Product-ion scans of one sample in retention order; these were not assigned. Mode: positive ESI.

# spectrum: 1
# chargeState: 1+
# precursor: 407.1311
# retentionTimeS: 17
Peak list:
  60.0560=999
  80.9481=51
  96.9218=204
  98.0118=32
  98.9191=44
  112.8957=267
  114.8931=59
  119.1040=194
  133.9882=29
  155.0808=79
  180.9044=76
  196.8780=82
  212.8520=42
  217.0809=104
  274.9237=30

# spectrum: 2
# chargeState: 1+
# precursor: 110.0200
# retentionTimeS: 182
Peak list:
  56.9653=71
  72.9374=27
  77.9989=42
  79.0181=103
  86.0064=26
  87.0041=999
  88.0042=26
  88.0232=71
  96.0093=130

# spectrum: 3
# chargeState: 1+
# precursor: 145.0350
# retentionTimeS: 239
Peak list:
  62.9295=21
  72.0092=23
  72.0810=21
  80.0159=26
  81.0144=159
  84.9597=332
  89.0212=21
  90.0196=128
  97.0075=61
  102.9702=78
  120.9809=44
  121.9661=146
  122.0192=999
  145.0352=27

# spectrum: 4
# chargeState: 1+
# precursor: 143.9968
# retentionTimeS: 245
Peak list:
  56.9652=111
  70.0129=106
  79.0180=999
  81.0145=33
  84.9598=224
  88.0232=662
  90.0195=21
  97.0284=32
  102.9702=54
  120.0236=39
  120.9807=24
  121.9661=34
  122.0192=177

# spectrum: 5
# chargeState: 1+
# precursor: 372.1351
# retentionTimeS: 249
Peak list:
  55.0547=16
  60.0556=19
  67.0545=16
  69.0700=19
  74.0238=25
  76.8948=15
  81.0698=25
  86.0967=23
  90.9765=20
  94.9718=18
  95.0851=28
  103.0391=16
  107.0853=23
  121.1011=22
  124.0756=15
  126.0911=24
  135.1174=15
  148.0733=593
  148.9831=16
  149.8492=15
  159.1171=16
  168.1016=17
  188.0691=20
  196.0791=27
  220.0405=635
  233.2673=18
  308.2556=27
  313.1511=71
  339.1320=156
  340.1346=71
  345.1248=211
  355.2639=102
  372.1350=999

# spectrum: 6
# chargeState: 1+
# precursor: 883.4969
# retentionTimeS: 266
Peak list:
  55.0548=26
  83.0854=30
  86.0963=21
  126.0910=37
  180.1020=263
  287.1379=27
  299.1375=35
  301.1559=26
  303.1684=28
  343.1652=205
  391.0782=23
  466.2337=999
  467.2355=129
  468.2482=162
  591.3185=616
  591.4024=20
  592.3201=101
  593.3311=21

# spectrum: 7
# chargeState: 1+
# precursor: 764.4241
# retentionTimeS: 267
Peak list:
  83.0859=26
  84.0807=24
  86.0964=41
  120.0806=25
  126.0915=38
  136.0761=26
  154.1424=21
  166.0867=48
  168.1029=48
  180.1019=999
  181.1054=40
  252.7274=22
  287.1743=29
  288.1616=24
  303.1696=243
  304.1746=34
  305.1859=195
  306.1916=33
  345.1812=110
  347.1618=45
  368.3427=25
  402.3878=24
  430.2696=266
  431.2765=32
  470.2661=118
  472.2451=90
  605.1249=30

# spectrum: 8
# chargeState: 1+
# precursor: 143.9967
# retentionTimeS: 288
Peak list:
  56.9652=127
  70.0128=107
  79.0180=999
  81.0144=22
  84.9598=138
  88.0232=681
  97.0285=26
  102.9703=35
  121.9661=43
  122.0192=132

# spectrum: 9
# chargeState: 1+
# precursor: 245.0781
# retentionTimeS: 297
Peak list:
  69.0701=52
  70.0652=201
  99.1002=55
  120.0811=126
  144.8395=55
  153.9953=74
  172.0058=71
  224.1253=112
  226.1798=107
  245.0779=999

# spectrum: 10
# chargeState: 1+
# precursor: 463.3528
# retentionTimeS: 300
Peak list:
  57.0704=86
  83.0171=51
  83.0856=56
  85.0645=65
  86.0964=77
  88.0392=333
  93.0704=65
  95.0854=89
  101.0228=59
  105.0658=999
  120.8612=61
  121.9433=54
  142.0495=88
  151.1124=62
  180.1009=80
  189.0893=64
  315.2462=71
  323.2744=73
  383.3724=64
  428.3155=322
  445.3438=630
  446.3333=116
  463.3562=735

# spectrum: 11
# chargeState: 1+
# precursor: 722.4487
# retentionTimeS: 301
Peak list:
  126.0912=29
  138.0916=32
  162.0916=25
  166.0863=46
  168.1019=126
  180.1019=999
  181.1053=45
  245.1651=34
  287.1747=60
  288.1568=39
  293.1855=39
  305.1855=266
  430.2700=430
  431.2737=61

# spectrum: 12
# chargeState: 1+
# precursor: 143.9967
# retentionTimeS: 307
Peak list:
  56.9653=113
  70.0128=116
  79.0181=999
  81.0144=27
  84.9598=110
  88.0232=674
  90.0195=21
  97.0285=38
  102.9702=28
  121.9662=46
  122.0193=91

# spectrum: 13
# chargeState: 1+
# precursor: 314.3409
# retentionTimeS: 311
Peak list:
  56.0449=6
  57.0704=9
  67.0548=7
  69.0704=11
  105.0334=15
  149.0598=199
  186.2218=16
  314.3411=999

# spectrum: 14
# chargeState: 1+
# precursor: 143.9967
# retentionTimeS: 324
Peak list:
  56.9653=111
  70.0128=124
  79.0181=999
  80.0159=23
  81.0145=25
  84.9598=69
  88.0232=674
  97.0285=43
  121.9661=68
  122.0193=71

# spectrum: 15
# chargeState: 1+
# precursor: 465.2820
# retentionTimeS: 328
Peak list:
  62.9268=42
  67.0544=49
  67.9953=53
  79.0547=81
  81.0700=119
  94.0404=58
  95.0857=87
  105.0697=82
  145.1015=62
  395.2951=77
  429.3028=111
  465.2820=999

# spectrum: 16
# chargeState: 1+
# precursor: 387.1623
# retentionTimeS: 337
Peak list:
  56.9652=80
  136.9212=53
  154.9321=194
  172.9428=801
  190.9533=766
  195.9592=20
  208.9640=37
  213.9693=20
  305.1077=35
  323.1196=253
  341.1307=999
  342.1345=70
  359.1418=107
  364.1472=44

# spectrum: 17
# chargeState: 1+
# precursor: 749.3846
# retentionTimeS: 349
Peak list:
  180.1027=60
  367.1090=85
  517.4674=70
  607.3823=115
  622.4433=64
  669.4200=740
  749.3860=999

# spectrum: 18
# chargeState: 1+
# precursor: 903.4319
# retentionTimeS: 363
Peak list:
  89.0596=26
  316.1857=999
  317.1889=198
  609.3834=109
  610.3843=45

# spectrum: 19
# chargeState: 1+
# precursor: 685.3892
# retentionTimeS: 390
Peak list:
  51.0390=51
  59.0566=57
  61.9135=62
  84.9353=72
  89.0597=151
  94.1133=66
  133.0865=76
  221.8492=73
  225.8184=72
  447.2002=79
  547.0085=75
  685.3906=999

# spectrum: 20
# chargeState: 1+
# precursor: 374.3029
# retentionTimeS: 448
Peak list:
  90.9766=138
  108.9626=15
  145.0309=15
  238.9095=16
  260.8880=16
  346.9663=15
  374.3029=999

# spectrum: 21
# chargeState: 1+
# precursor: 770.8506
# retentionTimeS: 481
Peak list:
  59.0496=25
  90.9767=356
  158.9642=504
  226.9516=999
  294.9380=24
  362.9247=156
  725.6977=25

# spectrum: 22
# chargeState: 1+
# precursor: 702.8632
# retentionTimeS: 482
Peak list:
  59.0496=20
  89.0598=23
  90.9767=515
  158.9643=564
  226.9516=999
  294.9377=36
  362.9253=145
  430.9158=27

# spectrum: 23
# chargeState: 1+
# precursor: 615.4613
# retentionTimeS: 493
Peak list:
  62.9822=55
  80.9482=82
  89.0598=74
  90.9765=126
  95.1224=62
  120.8521=66
  140.0040=70
  141.8191=72
  214.8621=76
  216.9232=94
  226.9522=132
  252.1491=81
  422.5123=73
  468.8048=76
  470.3621=85
  493.2704=72
  615.4639=999

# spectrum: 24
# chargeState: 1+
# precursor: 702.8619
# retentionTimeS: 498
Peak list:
  87.0441=48
  89.0598=25
  90.9766=476
  158.9642=588
  226.9516=999
  294.9378=45
  362.9265=121

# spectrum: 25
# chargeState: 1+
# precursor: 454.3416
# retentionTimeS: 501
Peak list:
  57.0704=12
  90.9768=10
  172.0495=127
  213.0888=12
  301.1402=10
  305.2807=70
  413.2664=48
  414.2698=5
  454.3417=999

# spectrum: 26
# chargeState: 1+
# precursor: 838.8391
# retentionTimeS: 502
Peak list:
  90.9766=364
  158.9642=456
  226.9290=35
  226.9516=999
  294.9364=21
  362.9273=135
  430.9124=105

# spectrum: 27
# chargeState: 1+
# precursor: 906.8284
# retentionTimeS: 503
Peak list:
  90.9766=374
  115.8905=27
  153.8093=25
  158.9642=514
  202.1426=32
  226.9517=999
  237.1380=32
  362.9258=130
  397.2438=28
  430.9103=47

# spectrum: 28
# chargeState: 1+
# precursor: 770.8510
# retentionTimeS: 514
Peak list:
  90.9766=418
  158.9641=588
  226.9516=999
  294.9371=24
  362.9265=150
  430.9136=65

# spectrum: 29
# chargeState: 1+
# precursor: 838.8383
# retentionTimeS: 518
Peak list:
  90.9766=431
  158.9640=484
  226.9516=999
  294.9371=47
  362.9255=146
  430.9123=129

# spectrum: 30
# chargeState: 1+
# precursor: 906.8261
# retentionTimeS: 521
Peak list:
  90.9766=302
  158.9641=421
  226.9516=999
  294.9375=28
  302.7111=20
  360.2252=23
  362.9264=143
  430.9143=103
  593.2020=20
  645.0466=23
  674.6705=23

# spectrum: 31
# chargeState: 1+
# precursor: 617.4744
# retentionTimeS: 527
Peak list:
  58.0592=52
  85.0410=67
  90.9765=342
  158.9646=154
  167.1187=73
  218.9202=87
  226.9508=129
  257.1613=76
  263.0804=73
  265.3099=70
  337.2342=378
  354.6737=96
  552.1085=77
  617.4785=999

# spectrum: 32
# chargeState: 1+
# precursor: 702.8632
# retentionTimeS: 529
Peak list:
  90.9766=489
  158.9641=565
  226.9516=999
  294.9379=44
  362.9265=141
  430.9133=27

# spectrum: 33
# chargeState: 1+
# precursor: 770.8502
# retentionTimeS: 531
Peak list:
  90.9766=412
  158.9642=574
  226.9516=999
  294.9380=44
  362.9271=147
  430.9138=68

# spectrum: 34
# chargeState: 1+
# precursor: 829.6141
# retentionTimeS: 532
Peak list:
  57.0703=115
  80.9480=49
  89.0597=22
  90.9765=92
  121.0647=38
  158.9643=100
  216.9220=120
  226.9517=149
  233.1899=73
  254.2113=999
  255.2142=75
  277.2162=54
  298.2371=356
  342.2661=38
  352.8974=40

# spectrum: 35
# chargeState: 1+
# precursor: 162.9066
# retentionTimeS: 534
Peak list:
  51.0697=127
  54.0028=113
  55.9665=117
  80.9481=176
  105.0335=540
  131.9742=160
  139.9878=999

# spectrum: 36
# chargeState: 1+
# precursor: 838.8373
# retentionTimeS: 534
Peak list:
  90.9766=402
  158.9641=510
  226.9515=999
  294.9372=35
  362.9260=169
  430.9138=100

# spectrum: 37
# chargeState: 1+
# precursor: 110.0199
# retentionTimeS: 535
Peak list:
  72.9373=28
  77.9989=45
  86.0064=34
  87.0041=999
  88.0042=64
  90.9476=21
  96.0093=160
  97.0095=58

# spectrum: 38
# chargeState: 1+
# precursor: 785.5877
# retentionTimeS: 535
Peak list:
  57.0704=108
  73.0288=28
  90.9765=72
  121.0648=21
  158.9640=23
  226.9523=22
  254.2111=999
  255.2147=84
  277.2145=43
  298.2368=319
  586.3911=25
  652.9180=21

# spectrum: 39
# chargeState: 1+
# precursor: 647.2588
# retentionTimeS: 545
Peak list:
  64.9777=24
  90.9767=160
  142.9385=237
  158.9640=121
  164.9206=999
  200.9521=26
  226.9520=201
  232.9077=411
  259.8606=21

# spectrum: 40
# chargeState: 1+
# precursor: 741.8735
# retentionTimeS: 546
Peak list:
  62.9822=79
  90.9765=470
  129.9877=777
  158.9644=439
  197.9749=245
  198.9570=54
  226.9514=829
  265.9619=999
  347.3464=48
  362.9273=78
  401.9357=61
  540.6006=48

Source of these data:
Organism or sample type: Homo sapiens
Instrument: Q Exactive
Treatment: stored in buffer
Material: stool
Method: C18 RP UHPLC positive, Q Exactive
Project: Neurogerm Core buffer-stored samples.
Accession: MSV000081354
